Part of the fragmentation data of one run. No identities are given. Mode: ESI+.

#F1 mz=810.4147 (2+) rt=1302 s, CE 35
308.2356 3
666.0182 13
679.9223 62
722.6188 13
727.9933 5
735.7856 10
736.5231 100
787.7646 14
788.5187 5
792.8411 3
793.4898 6
801.6536 6
994.3898 4
1065.4873 12
1164.5343 28
1165.5305 6
1221.5448 13
1222.5862 4

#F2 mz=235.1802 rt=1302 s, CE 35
86.0543 100
87.0492 5

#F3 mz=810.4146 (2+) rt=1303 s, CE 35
666.0999 15
679.8649 34
680.6201 27
722.7241 13
727.7639 6
736.5759 100
737.4878 13
788.3792 20
792.7695 3
793.5460 8
994.3145 4
1065.5007 8
1066.5131 5
1164.5294 20
1165.5762 11
1166.5380 3
1221.7090 10
1222.6838 3

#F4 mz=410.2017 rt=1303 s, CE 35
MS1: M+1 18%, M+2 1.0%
144.9050 1
162.9595 8
271.1093 1
288.2598 3
288.9547 17
306.2657 15
306.9495 100
324.0068 12
324.8130 54
341.9736 5
357.0461 4
374.8939 12
392.2228 2

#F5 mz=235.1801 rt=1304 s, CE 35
86.0385 100
87.1068 5
189.0755 1

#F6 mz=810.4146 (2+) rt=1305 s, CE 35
666.0891 15
679.8394 33
680.5971 28
722.7038 15
727.9490 4
736.1140 16
736.7989 100
787.8929 8
788.5480 10
793.5662 6
994.3913 5
1065.4746 9
1066.4576 5
1164.5063 18
1165.4991 12
1166.5620 3
1221.5148 9
1222.5106 6

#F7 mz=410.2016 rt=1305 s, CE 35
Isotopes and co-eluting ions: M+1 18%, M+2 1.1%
145.1017 1
162.9756 8
271.0620 1
289.1138 15
306.8915 100
324.0245 7
324.7813 45
342.0490 3
357.0049 4
374.4029 1
375.1302 7

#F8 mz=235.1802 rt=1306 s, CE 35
86.0538 100
87.1039 6
189.1305 3

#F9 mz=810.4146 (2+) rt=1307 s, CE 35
665.9434 10
666.5839 6
679.8533 36
680.5251 28
722.2400 7
722.9142 6
727.7128 5
736.5025 100
737.4714 17
787.9592 13
788.6098 10
793.4981 11
994.3664 5
1065.4407 9
1164.5188 23
1165.4810 14
1221.5432 9
1222.5309 5

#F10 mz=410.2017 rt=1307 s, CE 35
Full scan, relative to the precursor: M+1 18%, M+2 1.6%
162.9851 6
255.2743 2
270.8858 1
288.2493 2
288.9696 14
306.9503 100
323.2638 2
324.1396 10
324.7656 42
342.0165 6
356.9932 5
364.2054 1
374.2846 2
374.9986 15
392.6663 2

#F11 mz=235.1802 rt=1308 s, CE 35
86.0520 100
87.0973 7
189.0749 2

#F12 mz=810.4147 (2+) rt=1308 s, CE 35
666.0622 21
680.0361 75
680.9453 13
722.6302 21
727.8286 8
736.3834 100
737.0510 81
788.1755 21
793.1668 8
794.1591 6
994.3010 6
1065.4374 14
1066.4640 7
1164.4473 26
1165.5504 18
1166.5522 6
1221.5146 13
1222.5621 9

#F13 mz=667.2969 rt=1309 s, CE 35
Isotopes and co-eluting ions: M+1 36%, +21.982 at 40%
369.2679 1
452.3195 3
478.1951 2
498.2463 2
510.2112 100
599.2308 4
607.0266 1
617.1352 9
631.1622 23
635.1751 14
649.1166 11

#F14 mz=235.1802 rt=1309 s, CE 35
86.0702 100
87.0522 6
189.1417 2

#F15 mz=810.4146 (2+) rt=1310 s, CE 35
665.8383 12
666.5338 10
679.8690 55
680.6153 37
722.8291 20
727.6378 5
736.4236 100
737.1035 63
788.0756 23
788.8370 6
793.1972 10
994.3989 6
1065.4939 12
1066.4209 6
1164.5261 29
1165.5537 14
1221.5049 12
1222.4825 8

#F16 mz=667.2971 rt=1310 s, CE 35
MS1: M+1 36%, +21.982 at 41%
369.1892 1
452.2752 3
478.2617 1
498.2110 2
510.2242 100
599.2120 3
607.2640 1
617.1793 9
630.6176 2
631.2647 20
635.2051 15
649.0922 11

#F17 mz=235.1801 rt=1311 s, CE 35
86.0104 100
87.0247 5
189.1643 1

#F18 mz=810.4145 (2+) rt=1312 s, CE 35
665.7623 14
666.6591 9
679.8282 52
680.5979 37
722.6302 18
727.6859 7
736.3590 100
737.0544 75
787.7878 12
788.5994 15
793.0690 8
794.0590 7
994.5436 8
1065.4618 12
1164.5648 27
1165.5552 16
1221.5652 14
1222.5042 8

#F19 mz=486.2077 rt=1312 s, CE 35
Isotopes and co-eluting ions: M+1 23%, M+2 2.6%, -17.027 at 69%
267.1650 2
303.3693 2
311.8833 3
324.1242 2
329.2251 4
347.1214 4
360.0997 2
377.2141 2
402.3143 2
416.2939 3
433.0695 2
440.8654 3
441.4957 3
445.0451 5
450.2913 6
451.2476 5
468.2072 27
469.0373 100

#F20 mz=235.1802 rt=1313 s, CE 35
86.0520 100
87.0583 5

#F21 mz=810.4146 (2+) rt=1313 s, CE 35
666.0726 20
679.8015 46
680.5284 47
722.3892 11
723.1115 14
727.6578 10
736.3134 100
737.0389 78
788.0371 21
793.6042 11
994.4709 7
1065.3955 14
1066.4208 7
1164.4789 29
1165.4729 17
1166.5355 6
1221.6263 14
1222.5239 9

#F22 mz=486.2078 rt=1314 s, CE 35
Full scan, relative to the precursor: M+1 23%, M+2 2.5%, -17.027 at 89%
300.1443 11
319.0674 7
326.9875 4
329.2147 20
335.0077 5
347.3137 15
349.3622 4
364.8705 8
414.3666 6
422.3642 6
440.3029 5
441.3441 4
443.9179 4
445.0067 13
450.2612 13
451.1841 16
468.0027 32
469.0235 100

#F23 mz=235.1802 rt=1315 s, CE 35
86.0354 100
87.1325 6

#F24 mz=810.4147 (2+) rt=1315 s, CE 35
665.8430 9
666.5994 9
679.8016 31
680.4859 30
722.4017 9
723.1292 8
727.7211 7
736.5919 100
737.4445 14
787.9246 11
788.6119 7
793.4900 7
1065.3948 8
1066.4724 6
1164.4946 20
1165.5249 11
1221.5680 8
1222.5728 6

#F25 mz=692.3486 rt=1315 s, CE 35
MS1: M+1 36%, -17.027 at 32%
313.3408 5
330.9481 16
349.0814 5
366.9277 5
441.3489 4
458.9365 8
476.9727 14
493.1239 4
528.9547 6
602.8611 5
620.5599 6
638.7628 43
651.7837 3
656.2960 34
656.9488 100
659.3818 7
660.4570 4
674.8254 67

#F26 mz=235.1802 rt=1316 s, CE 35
86.0632 100
87.0582 4

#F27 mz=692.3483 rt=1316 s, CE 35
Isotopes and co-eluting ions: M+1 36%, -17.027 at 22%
313.1303 5
331.2538 16
349.1333 9
367.1479 6
441.0234 4
459.2563 5
477.0624 17
492.9869 5
495.0969 6
511.0663 4
529.1675 10
602.6857 8
620.9708 5
637.8592 4
638.9929 41
655.8345 8
656.8614 100
674.9683 27

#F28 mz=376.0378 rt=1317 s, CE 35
197.1953 2
307.9730 100
309.0592 8

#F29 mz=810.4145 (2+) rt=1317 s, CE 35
308.2475 3
665.9902 15
679.3196 5
680.0015 47
722.3753 13
727.6730 5
736.4450 100
787.9771 16
792.8591 4
793.5814 4
801.5903 6
994.4299 5
1065.4000 10
1066.4417 3
1164.5195 26
1165.5371 6
1221.4532 10
1222.6057 3

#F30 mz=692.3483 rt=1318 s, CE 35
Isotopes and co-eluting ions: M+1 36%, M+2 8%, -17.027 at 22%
313.2501 4
331.1729 19
349.1755 8
367.1700 5
441.0334 4
459.1556 6
476.3087 4
477.0324 15
493.0181 4
495.0103 5
529.2100 8
602.8448 9
620.8040 7
637.8637 4
638.9117 43
655.9457 13
656.8790 100
674.9092 33

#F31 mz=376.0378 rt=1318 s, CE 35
197.1701 2
307.9553 100
308.9238 7

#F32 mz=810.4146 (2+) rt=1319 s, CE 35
308.2234 3
666.0042 20
679.9796 66
722.4696 13
723.1430 3
727.6628 6
736.3320 100
736.9794 25
787.9570 23
792.7761 5
793.4653 7
801.7108 6
994.4443 7
1065.4910 14
1164.5300 33
1165.5354 8
1221.5825 12
1222.5355 3

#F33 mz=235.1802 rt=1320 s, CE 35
86.0597 100
87.0389 6

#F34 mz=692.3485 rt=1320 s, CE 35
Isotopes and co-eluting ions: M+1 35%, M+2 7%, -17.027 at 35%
313.1439 4
315.1985 4
331.1027 19
349.2343 7
367.1103 6
459.0774 6
476.5122 4
477.1841 15
494.9482 7
511.0865 4
529.2323 10
602.9183 9
620.9103 7
638.0946 6
638.9045 40
655.8243 5
656.8406 100
675.0071 28

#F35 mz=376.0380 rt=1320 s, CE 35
197.1108 1
307.9824 100
309.0434 7

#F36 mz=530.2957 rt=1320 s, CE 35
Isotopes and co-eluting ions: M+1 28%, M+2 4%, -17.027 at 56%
287.2404 3
305.0937 58
331.2072 2
332.3694 1
333.1021 3
349.3491 3
350.8707 100
495.0569 1
511.1124 2
511.7402 5
512.6811 76

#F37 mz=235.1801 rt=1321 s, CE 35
86.0774 100
87.0578 6

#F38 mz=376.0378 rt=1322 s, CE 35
307.9521 100
308.9934 3

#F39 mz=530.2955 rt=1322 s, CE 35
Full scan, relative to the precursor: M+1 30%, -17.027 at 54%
275.3234 3
287.1489 3
305.1259 64
313.1546 1
315.2126 1
331.1773 2
333.2617 2
349.2178 3
350.2408 16
350.9790 100
495.0319 2
510.7590 2
511.8790 12
512.7122 79

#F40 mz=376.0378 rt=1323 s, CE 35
307.9819 100
309.0050 4

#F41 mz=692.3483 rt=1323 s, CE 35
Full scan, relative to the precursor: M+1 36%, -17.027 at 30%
313.1003 6
331.2578 16
349.2081 9
367.1171 6
459.0853 6
476.9987 17
493.0229 5
495.0774 6
529.1348 11
603.1513 7
620.8302 9
638.0555 6
638.8699 42
655.9379 13
656.8543 100
658.2396 8
674.2139 4
674.9683 28

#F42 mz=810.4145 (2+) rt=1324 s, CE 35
308.2430 2
665.9947 16
679.9555 49
722.5213 11
727.6334 5
735.8159 7
736.5065 100
787.9612 18
792.8163 4
793.4932 7
801.6757 6
994.4158 5
1065.4714 12
1066.4775 2
1164.4779 25
1165.5189 8
1221.5688 11
1222.6334 3

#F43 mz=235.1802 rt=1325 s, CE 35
86.0143 100
87.1128 6

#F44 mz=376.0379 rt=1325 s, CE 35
307.9829 100
309.0260 5

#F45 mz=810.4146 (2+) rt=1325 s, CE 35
666.0542 22
679.8710 56
680.5792 43
722.3661 12
723.0402 12
727.6855 6
736.3460 100
737.0720 86
788.1077 24
793.0709 11
994.3578 6
1065.4766 13
1066.4711 6
1164.5078 30
1165.5157 16
1166.4535 7
1221.5186 16
1222.5175 8

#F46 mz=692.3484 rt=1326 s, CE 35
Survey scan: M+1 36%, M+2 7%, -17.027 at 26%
313.0759 7
331.1397 8
441.1790 6
475.3281 5
477.0426 8
529.1019 8
549.9782 6
551.2713 6
554.2025 5
615.3068 7
638.8392 20
656.0421 23
656.9970 62
658.3200 5
659.3086 100
660.2913 64
674.2765 21
675.0050 26

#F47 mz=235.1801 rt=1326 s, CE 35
86.0436 100
87.0849 5

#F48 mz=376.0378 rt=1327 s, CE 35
307.9478 100
309.0630 7

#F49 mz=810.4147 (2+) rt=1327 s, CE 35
665.8438 17
666.5768 10
680.0807 76
681.0103 8
722.4420 12
723.1019 9
736.3672 100
737.0247 76
787.8812 14
788.5634 16
792.8182 6
793.6328 11
994.4317 7
1065.4753 13
1164.4242 27
1165.5344 20
1221.5166 12
1222.5178 8

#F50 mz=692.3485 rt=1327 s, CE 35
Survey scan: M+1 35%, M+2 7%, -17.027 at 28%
313.2904 6
315.0655 6
476.4319 11
477.3054 5
494.8656 6
529.2176 15
530.3577 8
551.8752 7
638.1138 10
638.9886 28
656.1172 33
656.9438 72
658.5998 21
659.2699 76
660.2789 100
673.4886 10
674.5023 36
675.1734 42

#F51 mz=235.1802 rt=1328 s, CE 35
86.0048 100
87.1066 6

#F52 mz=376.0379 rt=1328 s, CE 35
307.9740 100
309.0419 7

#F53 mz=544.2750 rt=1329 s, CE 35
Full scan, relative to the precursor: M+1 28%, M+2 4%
213.2389 2
237.2094 2
241.0968 11
255.2340 1
257.2201 3
265.2366 2
273.1411 2
283.1519 19
301.0715 35
317.3470 2
318.8607 100
329.0692 11
347.1149 53
363.0450 2
364.2486 19
364.8750 59
509.0419 2
526.6550 5

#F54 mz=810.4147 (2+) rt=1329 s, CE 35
666.0057 16
679.3936 4
680.0327 51
722.3458 11
723.0297 3
727.7435 4
736.4387 100
788.0731 18
792.7577 4
793.5148 4
801.6852 5
994.3632 5
1065.4165 11
1066.4410 3
1164.5210 25
1165.5051 6
1221.5388 12
1222.5435 3

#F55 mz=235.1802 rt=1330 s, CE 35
86.0562 100
87.0337 4

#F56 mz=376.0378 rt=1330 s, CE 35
307.9875 100
309.0424 6
338.8683 1

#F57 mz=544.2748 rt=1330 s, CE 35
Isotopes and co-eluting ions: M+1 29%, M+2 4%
213.2402 3
237.2263 3
241.1324 13
255.2329 2
257.0905 4
258.9745 2
265.1633 4
273.1624 3
283.1436 22
301.0995 45
318.1978 29
318.9243 100
329.1337 14
347.0903 77
363.1994 4
364.1489 20
364.8849 75
526.6929 7

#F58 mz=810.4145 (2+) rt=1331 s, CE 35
665.9350 22
679.3775 7
679.9967 64
722.3382 16
723.0051 6
727.6273 7
736.2510 100
736.9278 27
787.9903 20
793.5187 10
801.3009 4
802.0769 5
994.3564 8
1065.4299 16
1164.4414 34
1165.5303 8
1221.4663 15
1222.4908 6

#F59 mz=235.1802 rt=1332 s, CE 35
86.0419 100
87.1096 5

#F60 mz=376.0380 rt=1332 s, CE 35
307.9999 100
309.0732 4
338.9145 1

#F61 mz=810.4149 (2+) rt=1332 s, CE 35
665.8807 16
666.6223 12
679.8530 59
680.5905 40
722.6590 23
736.3320 100
737.0669 83
787.8657 13
788.6360 17
792.8505 8
793.4978 6
1065.4922 14
1066.4463 6
1164.4910 31
1165.5625 19
1166.5388 7
1221.4686 16
1222.6088 9

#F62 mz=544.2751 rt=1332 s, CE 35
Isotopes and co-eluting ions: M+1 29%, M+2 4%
213.1460 4
241.1471 17
255.2034 4
257.1763 5
259.0250 5
265.3245 7
271.2301 5
273.1586 6
283.2241 24
301.0714 61
318.1879 16
318.9229 100
329.1136 11
347.1644 61
364.1614 17
364.8142 62
526.1840 24
526.9604 15

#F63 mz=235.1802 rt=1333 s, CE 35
86.0564 100
87.0576 5

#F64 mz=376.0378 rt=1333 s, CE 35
307.9586 100
308.9577 6

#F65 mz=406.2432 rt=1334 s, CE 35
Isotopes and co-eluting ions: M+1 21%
151.1011 4
167.1883 4
191.1805 1
209.1284 100
226.9930 20
388.7435 4

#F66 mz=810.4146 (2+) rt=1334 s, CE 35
456.2343 3
665.8344 12
666.4822 4
679.9114 57
722.5442 15
727.7151 6
736.4697 100
787.8898 14
788.5397 4
793.1239 9
801.3837 3
994.3422 6
1065.4338 11
1066.4744 3
1164.4908 25
1165.6440 6
1221.5436 13
1222.5938 4

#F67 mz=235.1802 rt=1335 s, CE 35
86.0523 100
87.0748 5
214.2728 1

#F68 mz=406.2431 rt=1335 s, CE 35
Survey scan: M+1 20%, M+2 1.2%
151.1221 4
167.1566 3
173.1526 1
191.2069 1
209.1140 100
227.1214 16
388.7204 4

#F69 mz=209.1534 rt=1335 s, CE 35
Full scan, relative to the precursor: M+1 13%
82.9690 8
97.1015 2
107.1319 3
109.1270 6
121.0847 2
123.1182 4
125.1695 2
133.0962 4
149.1160 4
151.1464 92
152.1588 6
167.0827 100
168.1591 11
191.1544 3

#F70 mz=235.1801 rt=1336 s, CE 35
86.0458 100
87.0773 4
214.3114 1

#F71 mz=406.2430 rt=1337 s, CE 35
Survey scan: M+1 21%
151.1940 4
191.1560 1
209.1434 100
226.9693 21
388.9155 3

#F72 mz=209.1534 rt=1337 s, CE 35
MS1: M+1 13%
83.0665 8
97.0676 1
107.1255 4
109.0398 8
110.9660 1
121.1631 2
123.0893 4
125.1339 2
149.1142 3
151.0498 87
152.0793 8
167.0908 100
168.1182 9
173.1711 3
190.1275 1
191.0825 2

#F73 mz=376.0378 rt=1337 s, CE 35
307.9605 100
308.9578 7

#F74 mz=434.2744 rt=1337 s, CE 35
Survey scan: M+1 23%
173.1976 2
191.1806 1
209.1578 100
227.1539 11
271.2143 2
272.1407 1
309.0293 2
353.1696 2
370.9923 3
416.1683 3

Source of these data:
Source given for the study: Cucurbita maxima
Acquired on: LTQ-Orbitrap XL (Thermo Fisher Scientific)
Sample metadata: organism: Cucurbita maxima; treatment: raw; isolate: KDRI2022_SE67_CM0001
Title: LC-MS analysis of boiled squash
Repository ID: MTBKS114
